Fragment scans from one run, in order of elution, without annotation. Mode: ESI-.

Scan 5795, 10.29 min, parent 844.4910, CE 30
msms = [(100.9327,32),(130.9432,100)]

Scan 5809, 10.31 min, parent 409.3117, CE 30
msms = [(335.2365,10),(409.3120,100)]

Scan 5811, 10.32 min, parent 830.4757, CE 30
msms = [(116.9280,100),(662.1804,6)]

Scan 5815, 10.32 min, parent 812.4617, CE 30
msms = [(776.4441,91),(812.4622,100)]

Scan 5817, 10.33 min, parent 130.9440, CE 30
msms = [(100.9315,100)]

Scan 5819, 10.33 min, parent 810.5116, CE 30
msms = [(181.9049,100)]

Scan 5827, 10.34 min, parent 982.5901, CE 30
msms = [(179.0564,18),(277.2183,100),(278.2199,56),(347.7365,15),(379.1229,43),(397.1351,54),(398.1368,29),(657.3539,38),(658.3602,26),(675.3469,22)]

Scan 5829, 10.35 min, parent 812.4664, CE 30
msms = [(616.4043,25),(776.4412,100),(812.4595,39)]

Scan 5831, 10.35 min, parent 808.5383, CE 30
msms = [(712.5400,100)]

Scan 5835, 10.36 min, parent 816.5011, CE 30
msms = [(102.9562,100)]

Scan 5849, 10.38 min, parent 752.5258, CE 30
msms = [(247.7715,21),(278.2189,72),(714.5435,100)]

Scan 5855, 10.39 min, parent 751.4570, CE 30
msms = [(119.0350,20),(255.2325,48),(277.2169,67),(533.4770,30),(683.4659,58),(713.5389,100),(715.5447,18)]

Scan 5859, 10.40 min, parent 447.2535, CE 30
msms = [(279.2332,100)]

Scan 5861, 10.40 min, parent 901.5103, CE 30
msms = [(833.5177,100)]

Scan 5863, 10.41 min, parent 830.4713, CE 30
msms = [(116.9285,100),(819.0744,5)]

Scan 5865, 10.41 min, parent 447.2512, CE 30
msms = [(279.2350,100)]

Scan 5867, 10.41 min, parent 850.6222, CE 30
msms = [(711.8676,10),(814.6423,100),(850.6161,59)]

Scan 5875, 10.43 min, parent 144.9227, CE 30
msms = [(100.9334,100)]

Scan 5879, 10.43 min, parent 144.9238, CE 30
msms = [(100.9333,100)]

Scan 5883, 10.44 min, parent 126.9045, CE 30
msms = [(126.9044,100)]

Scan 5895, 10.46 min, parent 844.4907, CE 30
msms = [(100.9332,58),(130.9434,100),(752.0847,2)]

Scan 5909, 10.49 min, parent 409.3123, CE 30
msms = [(409.3123,100)]

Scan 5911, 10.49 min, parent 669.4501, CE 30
msms = [(255.2328,100)]

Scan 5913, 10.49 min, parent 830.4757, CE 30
msms = [(116.9278,100),(624.4906,5)]

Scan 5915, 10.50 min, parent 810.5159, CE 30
msms = [(225.6076,100)]

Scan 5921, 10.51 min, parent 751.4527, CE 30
msms = [(179.0583,8),(255.2328,44),(277.2173,94),(683.4651,100),(713.5397,70)]

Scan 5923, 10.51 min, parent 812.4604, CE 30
msms = [(381.0273,13),(776.4387,100),(812.4626,31)]

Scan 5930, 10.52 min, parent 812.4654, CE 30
msms = [(776.4380,100)]

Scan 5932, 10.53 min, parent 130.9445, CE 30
msms = [(100.9317,100)]

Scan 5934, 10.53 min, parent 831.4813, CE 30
msms = [(116.9281,100)]

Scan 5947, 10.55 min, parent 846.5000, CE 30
msms = [(100.9332,100),(101.9334,60),(131.9417,43)]

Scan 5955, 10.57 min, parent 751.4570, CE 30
msms = [(255.2338,38),(277.2173,100),(423.2498,19),(683.4670,37),(713.5427,48)]

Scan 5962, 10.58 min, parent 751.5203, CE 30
msms = [(255.2334,58),(277.2175,100),(683.4586,54),(713.5480,32)]

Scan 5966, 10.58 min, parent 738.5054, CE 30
msms = [(279.2322,100),(738.5065,43)]

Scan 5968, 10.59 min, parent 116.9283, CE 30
msms = [(100.9253,100)]

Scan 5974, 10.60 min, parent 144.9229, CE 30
msms = [(100.9323,100)]

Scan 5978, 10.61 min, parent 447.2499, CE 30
msms = [(279.2323,100),(279.9767,13),(286.6631,9)]

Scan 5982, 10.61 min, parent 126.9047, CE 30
msms = [(126.9039,100)]

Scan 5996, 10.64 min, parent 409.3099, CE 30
msms = [(335.2389,9),(409.3112,100)]

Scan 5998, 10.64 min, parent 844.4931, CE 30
msms = [(100.9331,53),(130.9434,100)]

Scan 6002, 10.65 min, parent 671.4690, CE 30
msms = [(255.2342,100)]

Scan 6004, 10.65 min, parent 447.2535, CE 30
msms = [(279.2331,100)]

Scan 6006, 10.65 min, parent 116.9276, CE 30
msms = [(100.9246,100)]

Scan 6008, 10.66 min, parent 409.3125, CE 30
msms = [(409.3115,100)]

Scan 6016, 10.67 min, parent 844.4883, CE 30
msms = [(100.9340,35),(130.9434,100),(738.6345,13)]

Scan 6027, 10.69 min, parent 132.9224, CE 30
msms = [(101.6892,100)]

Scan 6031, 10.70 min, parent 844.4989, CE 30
msms = [(130.9437,100),(132.7550,29)]

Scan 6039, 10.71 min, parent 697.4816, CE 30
msms = [(152.9949,100),(277.2188,75),(283.2651,62),(480.1945,38)]

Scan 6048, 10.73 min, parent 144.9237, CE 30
msms = [(100.9338,100)]

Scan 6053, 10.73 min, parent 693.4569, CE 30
msms = [(152.9958,98),(279.2326,100),(415.2257,82)]

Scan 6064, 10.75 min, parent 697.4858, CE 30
msms = [(277.2158,100)]

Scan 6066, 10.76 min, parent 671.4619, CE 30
msms = [(255.2330,100)]

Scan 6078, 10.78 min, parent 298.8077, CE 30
msms = [(126.9044,100)]

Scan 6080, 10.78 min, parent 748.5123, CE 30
msms = [(712.5438,100)]

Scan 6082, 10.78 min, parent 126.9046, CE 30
msms = [(126.9048,100)]

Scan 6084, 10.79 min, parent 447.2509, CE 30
msms = [(279.2309,100)]

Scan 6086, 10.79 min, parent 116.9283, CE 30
msms = [(100.9250,100)]

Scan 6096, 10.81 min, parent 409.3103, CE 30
msms = [(335.2396,6),(409.3112,100)]

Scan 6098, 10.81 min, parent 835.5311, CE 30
msms = [(835.5247,100)]

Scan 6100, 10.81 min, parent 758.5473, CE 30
msms = [(712.5371,100)]

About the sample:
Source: Ipomoea batatas
Mass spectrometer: Shimadzu LCMS-9030
Sample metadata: extract: 80% methanol; material: leaves; method: reversed-phase C18, negative mode, Shimadzu LCMS-9030 qTOF; strain: Atacama; sample source: leaves Biological Replication
Dataset: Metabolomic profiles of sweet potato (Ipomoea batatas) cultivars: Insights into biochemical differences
